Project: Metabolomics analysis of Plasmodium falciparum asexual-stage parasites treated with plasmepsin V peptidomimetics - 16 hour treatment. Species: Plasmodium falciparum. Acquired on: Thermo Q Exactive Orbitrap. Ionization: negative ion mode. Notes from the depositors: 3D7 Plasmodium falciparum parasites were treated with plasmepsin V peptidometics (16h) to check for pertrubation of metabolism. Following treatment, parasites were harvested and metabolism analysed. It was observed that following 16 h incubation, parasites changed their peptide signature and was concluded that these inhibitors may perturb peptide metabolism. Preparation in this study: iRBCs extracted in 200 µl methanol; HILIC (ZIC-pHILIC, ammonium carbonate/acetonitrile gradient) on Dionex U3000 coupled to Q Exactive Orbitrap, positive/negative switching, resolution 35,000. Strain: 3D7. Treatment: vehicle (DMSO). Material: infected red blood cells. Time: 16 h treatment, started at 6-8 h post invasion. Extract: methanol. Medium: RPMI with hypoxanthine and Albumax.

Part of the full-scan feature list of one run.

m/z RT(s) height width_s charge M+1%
172.917 801 2.2e5 35 - -
143.035 803 1.5e5 23 1 5
245.078 803 1.3e5 15 - -
139.040 803 1.1e5 15 - -
266.011 803 9.3e4 25 - -
276.854 803 9.0e4 23 - -
368.038 804 1.7e5 14 1 14
228.099 804 1.5e5 15 1 9
134.047 804 6.7e4 17 - -
319.080 804 5.9e4 17 - -
175.073 805 2.0e5 18 - -
320.843 805 6.0e4 19 - -
405.994 806 7.0e4 13 - -
260.905 807 5.9e4 26 - -
384.012 808 2.1e5 13 - -
254.863 809 1.1e5 23 - -
95.986 809 6.4e4 11 - -
154.916 810 1.4e5 25 - -
685.088 810 9.2e4 13 1 28
260.071 810 6.7e4 15 - -
724.081 811 6.9e4 10 1 32
96.970 811 2.8e5 5 - -
840.010 811 7.3e4 13 - -
121.030 812 3.3e5 83 - -
684.086 812 3.2e5 14 - -
248.033 812 2.4e5 14 1 12
740.052 812 2.3e5 13 - -
562.036 812 1.5e5 15 1 23
284.268 812 5.8e4 8 - -
778.009 813 7.2e4 13 1 43
358.210 813 6.3e4 14 - -
738.016 813 5.9e4 5 - -
993.659 813 5.8e4 8 - -
166.044 814 9.9e4 13 - -
722.042 814 9.6e4 13 - -
756.026 815 2.9e5 13 1 39
741.054 815 6.7e4 15 1 50
340.966 815 6.2e4 9 - -
1012.636 815 6.0e4 8 2 86
236.861 816 2.0e5 24 - -
